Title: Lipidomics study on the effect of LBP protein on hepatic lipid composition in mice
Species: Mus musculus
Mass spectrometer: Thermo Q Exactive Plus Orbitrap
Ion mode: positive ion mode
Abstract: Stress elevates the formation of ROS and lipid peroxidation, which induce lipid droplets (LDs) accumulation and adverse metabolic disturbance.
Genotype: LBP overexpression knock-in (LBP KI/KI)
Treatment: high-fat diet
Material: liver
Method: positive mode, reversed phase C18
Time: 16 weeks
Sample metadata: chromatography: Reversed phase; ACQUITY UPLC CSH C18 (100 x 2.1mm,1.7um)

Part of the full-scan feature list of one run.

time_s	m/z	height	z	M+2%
629	327.2177	1.5e5	-	-
630	740.5237	1.6e6	1	-
632	629.4573	9.6e5	1	-
632	876.8035	9.6e5	-	-
632	1599.1254	4.8e5	-	-
632	577.5214	1.7e5	-	-
632	780.5551	1.6e5	-	-
633	608.5278	2.3e6	1	11
633	1554.1531	7.7e5	1	47
633	814.5261	5.2e5	-	-
633	1487.0919	4.9e5	-	-
633	1577.1409	3.8e5	-	-
633	636.5596	2.8e5	-	-
633	1182.2950	2.7e5	2	-
633	836.5325	2.4e5	-	-
633	780.6368	2.0e5	-	-
633	1196.7944	1.6e5	-	-
633	829.4995	1.6e5	-	-
633	225.1496	1.0e5	-	-
633	272.1503	9.3e4	-	-
634	806.5116	2.6e6	1	19
634	627.5380	2.4e6	-	-
634	774.6036	2.2e6	1	13
634	869.6775	1.7e6	1	-
634	1580.0675	1.4e6	1	45
634	855.6634	1.0e6	1	-
634	733.6256	1.0e6	1	-
634	788.0331	6.4e5	2	-
634	1558.5891	6.2e5	-	-
634	852.5093	5.5e5	1	-
634	1569.5779	4.9e5	-	-
634	568.5687	4.7e5	-	-
634	1574.0504	3.7e5	1	-
634	868.4831	3.6e5	1	-
634	1190.2835	2.4e5	-	-
634	1193.7904	2.2e5	-	-
634	588.4765	2.0e5	-	-
634	236.1684	1.9e5	-	-
634	403.7556	1.9e5	-	-
634	297.2071	1.4e5	-	-
634	404.3023	1.4e5	-	-
634	330.3016	1.3e5	-	-
634	614.1840	1.2e5	-	-
634	237.1496	1.2e5	-	-
634	538.1650	8.9e4	-	-
634	239.1285	8.5e4	-	-
636	824.6198	1.8e6	1	17
636	796.6249	1.2e6	1	-
636	820.6241	8.0e5	1	-
636	816.5540	4.4e5	1	-
636	862.6377	3.9e5	1	-
636	822.4746	3.6e5	1	-
636	890.4649	3.6e5	1	-
636	265.1808	2.0e5	-	-
636	1512.1071	1.7e5	-	-
636	328.2486	1.5e5	-	-
636	280.2644	1.2e5	-	-
636	271.1551	1.2e5	-	-
636	656.5858	1.1e5	-	-
636	254.2487	1.1e5	-	-
636	221.1545	9.6e4	-	-
636	385.2963	9.1e4	-	-
637	880.5091	7.3e5	1	-
637	1602.0485	5.6e5	1	39
637	874.4905	5.1e5	1	-
637	948.4953	3.0e5	1	-
637	942.4775	2.6e5	-	-
637	828.4957	2.5e5	-	-
637	632.5310	2.1e5	-	-
637	910.4881	1.9e5	-	-
637	858.5159	1.9e5	-	-
637	958.4518	1.2e5	-	-
637	329.3258	1.1e5	-	-
639	718.5780	4.5e5	-	-
639	532.3876	1.2e5	-	-
640	655.4732	2.3e6	1	-
640	609.4559	3.9e5	1	-
640	662.5755	3.1e5	-	-
641	748.5893	6.6e5	1	-
641	926.5901	3.8e5	1	-
641	774.9318	3.5e5	-	-
641	1499.9360	2.7e5	-	-
641	617.5172	2.2e5	-	-
641	312.2263	9.7e4	-	-
643	876.8048	2.4e6	-	-
643	1482.9097	1.0e6	1	40
643	1504.8921	9.5e5	1	38
643	852.8035	6.6e5	-	-
643	892.5605	5.8e5	1	47
643	874.5759	4.9e5	1	45
643	824.7735	4.0e5	-	-
643	964.5595	2.8e5	-	-
643	771.6423	2.0e5	-	-
643	508.5839	1.6e5	-	-
644	835.1038	1.6e6	1	-
644	203.1517	1.5e6	2	-
644	203.1578	1.0e6	-	-
644	745.6233	9.2e5	1	-
644	203.4024	7.6e5	-	-
644	871.6710	6.9e5	1	-
644	970.5781	5.2e5	1	-
644	203.4085	4.9e5	-	-
644	919.5784	4.6e5	1	-
644	896.5714	4.5e5	1	-
644	856.6579	4.2e5	1	-
644	425.7869	4.0e5	-	-
644	912.5442	3.7e5	1	-
644	767.6069	3.5e5	-	-
644	208.6470	3.4e5	-	-
644	301.5474	3.3e5	-	-
644	870.6734	3.2e5	-	-
644	823.6064	2.2e5	-	-
644	208.6533	2.1e5	-	-
644	1580.1601	2.1e5	-	-
644	814.5356	2.1e5	-	-
644	338.3430	1.8e5	-	-
644	984.4970	1.7e5	-	-
644	1501.9498	1.7e5	-	-
644	208.8980	1.6e5	-	-
644	1038.5663	1.4e5	-	-
644	1032.5494	1.4e5	-	-
644	270.2439	1.2e5	-	-
644	260.1504	7.7e4	-	-
645	794.6095	6.3e5	1	-
645	761.9246	5.9e5	2	-
645	1167.7305	3.5e5	2	-
645	835.2863	2.6e5	-	-
645	253.1809	1.3e5	-	-
645	1501.8575	1.3e5	-	-
645	546.4392	1.3e5	-	-
645	263.2018	1.2e5	-	-
645	300.2179	1.0e5	-	-
645	381.3169	9.5e4	-	-
645	358.2601	8.8e4	-	-
645	285.1708	8.8e4	-	-
645	638.5752	8.1e4	-	-
645	331.2855	7.9e4	-	-
647	776.5624	1.8e6	1	-
647	796.5859	9.0e5	1	17
647	1473.9213	8.0e5	1	46
647	798.5448	5.0e5	1	-
647	603.5383	2.9e5	-	-
647	782.5111	2.8e5	-	-
647	1134.2013	2.4e5	-	-
647	747.9256	2.0e5	-	-
647	828.5094	1.7e5	-	-
647	1134.7029	1.6e5	-	-
647	476.3605	1.2e5	-	-
647	307.2279	1.0e5	-	-
647	287.2423	8.1e4	-	-
648	788.5215	1.6e6	1	-
648	752.5627	1.4e6	1	12
648	846.6022	9.7e5	1	-
648	774.5461	4.0e5	-	-
648	742.5764	3.8e5	1	-
648	856.5100	3.4e5	1	-
648	540.5375	3.4e5	1	-
648	562.5195	3.0e5	-	-
648	822.6021	2.3e5	-	-
648	866.4653	1.3e5	-	-
648	828.5548	1.1e5	-	-
648	924.4959	1.1e5	-	-
648	918.4801	1.1e5	-	-
650	720.5941	1.6e6	1	12
650	452.4847	4.3e5	-	-
650	801.6238	3.7e5	-	-
650	469.3543	8.5e4	-	-
653	746.6094	2.6e6	1	13
653	876.8052	1.2e6	1	26
653	613.4837	6.5e5	1	14
653	874.7898	6.3e5	-	-
653	768.5925	3.3e5	1	-
653	880.8358	1.8e5	-	-
653	1253.8168	1.4e5	-	-
653	1276.7998	8.8e4	-	-
653	784.6699	7.9e4	-	-
654	852.8048	3.6e5	1	-
654	1237.8197	1.5e5	-	-
654	800.5589	1.2e5	-	-
654	540.4498	9.6e4	-	-
655	686.5754	2.3e6	1	13
655	1072.3135	7.5e5	1	85
655	508.5839	5.6e5	1	-
655	641.5183	5.1e5	1	-
655	731.4867	3.9e5	-	-
655	1100.3295	2.9e5	1	-
655	725.4697	1.3e5	-	-
655	232.1170	1.3e5	-	-
655	388.2559	1.2e5	-	-
655	239.1500	9.1e4	-	-
655	302.3066	8.9e4	-	-
655	246.2439	7.9e4	-	-
657	601.4833	1.3e5	-	-
657	822.6411	1.2e5	-	-
658	705.4892	1.4e6	1	20
658	796.6251	8.7e5	1	-
658	712.5913	4.3e5	1	-
658	778.5761	3.8e5	1	-
658	804.5547	2.0e5	1	-
658	772.6237	1.9e5	1	-
